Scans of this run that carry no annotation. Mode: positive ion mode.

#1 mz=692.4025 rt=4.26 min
strong (>30%): 692.4019
weak (<5%): 689.3895 133.0893 689.9188 188.1052 89.0609 690.4134 166.0932 177.1163 210.1198 144.0803 232.1335 276.1613 681.4116 681.9073

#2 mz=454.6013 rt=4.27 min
strong (>30%): 133.0879 89.0613 177.1150 144.0792
medium (5-30%): 452.9178 102.0692 124.0826 166.0928 146.0961 221.1422 80.0563 393.2166 73.0295 437.2475 349.1865 188.1085 134.0939 117.0922 305.1629
weak (<5%): 175.0991 135.1037 168.1116 394.2214 87.0464 178.1186 265.1707

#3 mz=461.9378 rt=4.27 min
strong (>30%): 133.0885 144.0795 89.0617 166.0926 177.1155 188.1078
medium (5-30%): 210.1213 137.0654 221.1444 196.0900 232.1342 254.1463 131.0645 174.0750 419.2299

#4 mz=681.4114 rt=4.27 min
strong (>30%): 133.0884 166.0928 144.0795 89.0613 188.1064 177.1154 210.1203 232.1343
medium (5-30%): 254.1473 221.1424 175.0992 265.1705 681.4090 87.0452 309.1971 134.0926 276.1612 178.1169 678.4363
weak (<5%): 298.1798 283.1812 131.0731 479.2567 349.1874 219.1258 287.1491

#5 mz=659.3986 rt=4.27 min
strong (>30%): 133.0882 166.0941 144.0808 177.1141 89.0617 188.1067
medium (5-30%): 657.3841 221.1433 232.1356 254.1476 87.0464 276.1611 117.0952 210.1173 131.0726 656.3632 479.2538 178.1183 115.0785 309.2018 655.3691 283.1793 348.1763 353.2266 233.1350 124.0872 525.3927 639.3807

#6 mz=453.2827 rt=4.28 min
strong (>30%): 133.0875 89.0615 177.1150 144.0784 124.0825
medium (5-30%): 102.0692 80.0560 73.0299 393.2195 166.0917 221.1432 146.0959 437.2484 349.1899 188.1066 87.0465 305.1685 131.0726 168.1091 180.1047 58.0430 155.1031 134.0915
weak (<5%): 190.1230 450.2514 222.1485

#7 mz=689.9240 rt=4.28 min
strong (>30%): 133.0887 177.1156 89.0617 188.1060 166.0936 221.1425
medium (5-30%): 232.1335 254.1501 131.0733 210.1212 144.0774 155.1006 276.1586 681.9148 681.4090 243.1555 265.1712 124.0847 117.0932 309.1914 199.1294 134.0915 168.1099 102.0682 175.0967 87.0433 243.1194 283.1838

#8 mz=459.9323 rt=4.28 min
strong (>30%): 133.0885 89.0614 177.1162 144.0792
medium (5-30%): 166.0933 102.0692 124.0838 221.1428 80.0561 137.0664 188.1069 210.1194 73.0299 134.0914 175.0901 87.0461 232.1341 265.1697 146.0970 240.1157
weak (<5%): 117.0936

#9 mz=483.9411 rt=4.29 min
strong (>30%): 481.9245 482.2588
medium (5-30%): 133.0856
weak (<5%): 89.0595 144.0778 166.0895 188.1035

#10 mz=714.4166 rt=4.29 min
strong (>30%): 711.9135 711.3899 133.0862 188.1030 712.4167 166.0895 210.1149 703.4153 232.1310 144.0760 177.1113
medium (5-30%): 89.0590 703.9182 134.0884 254.1418

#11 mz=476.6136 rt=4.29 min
strong (>30%): 133.0863 144.0770 166.0902 89.0597 177.1124 188.1038
medium (5-30%): 221.1385 210.1158 137.0637 232.1300 254.1414 196.0872 131.0659 174.0717 375.1979

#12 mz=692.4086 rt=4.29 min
strong (>30%): 133.0855 177.1121 89.0590 155.0989
medium (5-30%): 221.1400 199.1256 124.0811 243.1523 146.0940 265.1638 87.0443 102.0674 134.0888 178.1145 353.2180 689.3745 131.0688 222.1421 117.0914 168.1071
weak (<5%): 309.1924 188.1031 113.0598 219.1224 166.0878 210.1177

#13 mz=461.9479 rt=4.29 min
strong (>30%): 133.0857 89.0596 102.0681 177.1118 124.0807
medium (5-30%): 80.0544 73.0287 146.0936 155.0991 87.0437 221.1362 134.0893 111.0724 144.0767 131.0678 199.1248 166.0911
weak (<5%): 175.0956 265.1629 137.0620 168.1072 210.1165 90.0635

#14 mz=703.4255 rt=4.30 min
strong (>30%): 133.0856 144.0771 166.0902 188.1024 89.0598 177.1119 210.1169 232.1301 254.1428
medium (5-30%): 221.1389 276.1560 643.9983 701.3802 117.0910 178.1134 175.0945 265.1647 134.0898 298.1706 87.0452 309.1925 90.0638 525.2927
weak (<5%): 199.1240 243.1228 700.3724 155.1008 131.0704 283.1784 287.1496 199.0955

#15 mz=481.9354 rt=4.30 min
strong (>30%): 133.0853 89.0596 144.0774 177.1116 166.0914 188.1021
medium (5-30%): 467.2508 221.1396 124.0800 437.2385 262.1264 196.0850 265.1644 210.1161 146.0937

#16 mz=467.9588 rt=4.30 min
strong (>30%): 133.0859 89.0599 177.1122
medium (5-30%): 124.0808 102.0680 144.0770 166.0894 221.1395 73.0282 146.0938 80.0550 188.1013 87.0436 117.0907 393.2112 178.1165 155.1005 437.2393 305.1566 134.0891
weak (<5%): 168.1065 210.1151 349.1847

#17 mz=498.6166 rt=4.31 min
strong (>30%): 496.6008 496.9345
medium (5-30%): 133.0858 144.0763
weak (<5%): 89.0604 166.0909 177.1123

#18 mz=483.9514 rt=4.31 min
strong (>30%): 133.0855 89.0597 177.1126 481.9251 144.0771 102.0673 482.2591
medium (5-30%): 166.0904 124.0805 221.1386 146.0929 80.0540 481.2623 188.1035 393.2089 155.0986 73.0294 134.0887 87.0433 437.2377 131.0700
weak (<5%): 178.1161 168.1054 265.1648 90.0634 175.0961 349.1841

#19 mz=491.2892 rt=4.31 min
strong (>30%): 133.0857 144.0768 89.0597 166.0894 177.1122 188.1026
medium (5-30%): 210.1176 221.1378 137.0634 232.1302 178.1151 134.0892 196.0844 254.1417 124.0812 174.0742 143.0676

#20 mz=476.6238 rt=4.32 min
strong (>30%): 133.0858 89.0598 177.1125 124.0807 102.0679
medium (5-30%): 80.0544 155.0995 73.0288 87.0437 146.0938 144.0766 134.0893 166.0897 221.1387 131.0690 188.1019
weak (<5%): 90.0621 111.0734 168.1057 178.1146

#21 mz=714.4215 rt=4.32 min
strong (>30%): 133.0860 177.1123 89.0596 221.1382
medium (5-30%): 155.0996 199.1252 265.1646 146.0953 87.0436 175.0962 124.0815 102.0675 80.0545 243.1544 178.1142 117.0919 168.1102 219.1255 353.2166 131.0675
weak (<5%): 113.0594 134.0904 144.0774 210.1174 90.0632 176.0962 159.1016 712.4156 190.1209 309.1899 711.8898 115.0750 232.1283 397.2473

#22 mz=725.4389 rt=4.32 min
strong (>30%): 133.0863 166.0899 177.1120 188.1036 144.0773 89.0597 232.1296
medium (5-30%): 210.1172 221.1388 276.1538 254.1428 265.1663 175.0972 117.0918 134.0900 309.1892 131.0709 159.1022 722.3799 223.1264
weak (<5%): 723.4550 178.1144 233.1345 87.0436 222.1427 115.0738 122.0657 161.1197 201.1087 298.1714

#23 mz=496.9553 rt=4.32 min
strong (>30%): 133.0858 89.0596 144.0762 166.0896 177.1129 188.1033
medium (5-30%): 482.2622 124.0805 210.1162 221.1378 146.0955 102.0695 481.9275 80.0540 232.1268 254.1418 122.0633 481.2581

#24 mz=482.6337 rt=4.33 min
strong (>30%): 133.0855 89.0596 177.1119 144.0766
medium (5-30%): 124.0808 102.0668 166.0902 221.1403 393.2079 146.0943 437.2377 73.0282 80.0543 155.0985 134.0882 188.1059 87.0434 210.1176 131.0709 178.1151
weak (<5%): 349.1827 175.0964 305.1575 168.1068 111.0737 265.1696 90.0641

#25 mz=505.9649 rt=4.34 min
strong (>30%): 133.0859 144.0767 89.0596 166.0902 177.1123 188.1031
medium (5-30%): 210.1166 232.1293 221.1374 254.1428 137.0632 131.0680 375.1992 175.0866 178.1157

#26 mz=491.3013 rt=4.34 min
strong (>30%): 133.0858 89.0596 177.1124 102.0675 124.0802
medium (5-30%): 80.0542 146.0942 155.0988 144.0762 87.0440 73.0284 131.0704 221.1391 166.0903 188.1040
weak (<5%): 134.0891 90.0631 175.0938 168.1057 111.0730

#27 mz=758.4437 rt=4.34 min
strong (>30%): 755.9424 756.4520 133.0860 166.0894 177.1112 188.1034
medium (5-30%): 755.4196 89.0596 144.0765 747.9307 221.1399 210.1171 747.4366 232.1291 254.1422 276.1543 298.1650 243.1596 265.1629

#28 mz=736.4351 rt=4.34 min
strong (>30%): 133.0856 177.1120 89.0593 221.1369 155.0992
medium (5-30%): 265.1642 199.1243 243.1529 131.0697 309.1909 102.0676 178.1167 219.1243 117.0910 87.0444 397.2458 190.1224 175.0974 353.2199 188.1043 441.2693 733.9503
weak (<5%): 134.0866 161.1198 529.3209 734.4207 146.0959 212.1345 307.1761 222.1378 643.9880 485.2929 159.1023 80.0548 283.1770 733.9200

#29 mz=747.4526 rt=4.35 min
strong (>30%): 133.0861 177.1113 166.0906 188.1038 89.0598 232.1276 210.1167 144.0772 254.1422
medium (5-30%): 221.1408 276.1558 265.1641 745.4218 175.0944 129.0514 134.0880 131.0697 117.0914 747.4580 211.1209 113.0608 320.1827 178.1194 319.1711 199.0940 644.0131 87.0427 397.2437
weak (<5%): 744.3990 353.2195

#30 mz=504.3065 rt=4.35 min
strong (>30%): 133.0858 89.0594 177.1122 102.0673 144.0767 124.0804
medium (5-30%): 166.0900 188.1043 146.0943 155.0992 221.1390 80.0546 210.1153 87.0435 73.0286 175.0933 232.1292 131.0690 254.1422 134.0885
weak (<5%): 111.0728 199.1230 168.1074 117.0898 265.1635

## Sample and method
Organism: Homo sapiens
Acquired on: maXis
Preparation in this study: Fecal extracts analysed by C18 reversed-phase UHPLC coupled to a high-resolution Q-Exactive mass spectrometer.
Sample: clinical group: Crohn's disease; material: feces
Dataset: IBD Severity Part 2 Human Samples
MassIVE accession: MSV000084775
